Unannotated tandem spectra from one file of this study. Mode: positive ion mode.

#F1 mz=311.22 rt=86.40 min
Peak m/z, Height
253.137, 45
265.158, 57
275.249, 85
283.279, 34
293.208, 1000

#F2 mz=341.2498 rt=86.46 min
Peak m/z, Height
247.260, 61
305.232, 35
323.244, 1000

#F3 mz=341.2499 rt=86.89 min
Peak m/z, Height
323.230, 1000

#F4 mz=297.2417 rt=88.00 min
Peak m/z, Height
183.091, 63
196.965, 46
233.161, 44
237.242, 58
239.222, 100
251.268, 65
255.135, 34
261.286, 63
279.222, 1000

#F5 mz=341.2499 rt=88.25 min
Peak m/z, Height
305.356, 45
323.232, 1000

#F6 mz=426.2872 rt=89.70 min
Peak m/z, Height
141.002, 121
253.157, 117
265.163, 248
341.077, 96
359.007, 198
380.254, 278
381.206, 179
383.222, 114
390.688, 115
396.161, 93
407.310, 356
408.278, 1000
408.934, 245
410.252, 91

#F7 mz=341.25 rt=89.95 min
Peak m/z, Height
211.027, 30
247.091, 52
305.212, 40
323.238, 1000

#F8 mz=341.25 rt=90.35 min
Peak m/z, Height
211.016, 31
247.221, 30
305.303, 48
323.242, 1000

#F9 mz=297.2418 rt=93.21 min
Peak m/z, Height
138.952, 35
197.079, 47
239.126, 101
261.175, 42
279.225, 1000

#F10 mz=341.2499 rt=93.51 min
Peak m/z, Height
121.115, 47
143.052, 36
169.114, 48
173.069, 54
210.974, 64
247.247, 79
295.202, 40
305.336, 57
323.231, 1000

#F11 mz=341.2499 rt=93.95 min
Peak m/z, Height
120.999, 38
159.011, 47
172.901, 84
211.071, 38
247.231, 55
295.240, 34
305.286, 63
323.240, 1000

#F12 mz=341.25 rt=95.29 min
Peak m/z, Height
143.069, 45
169.031, 42
173.081, 57
211.045, 72
247.296, 51
305.272, 44
323.230, 1000

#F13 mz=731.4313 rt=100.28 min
Peak m/z, Height
453.324, 761
454.271, 145
519.389, 1000
520.402, 228

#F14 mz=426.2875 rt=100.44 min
Peak m/z, Height
223.119, 54
245.215, 99
253.145, 71
325.197, 136
341.161, 154
357.257, 87
359.224, 60
361.060, 75
377.183, 71
381.188, 80
390.191, 69
395.280, 70
408.273, 1000
409.367, 220

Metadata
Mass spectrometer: LTQ-FT
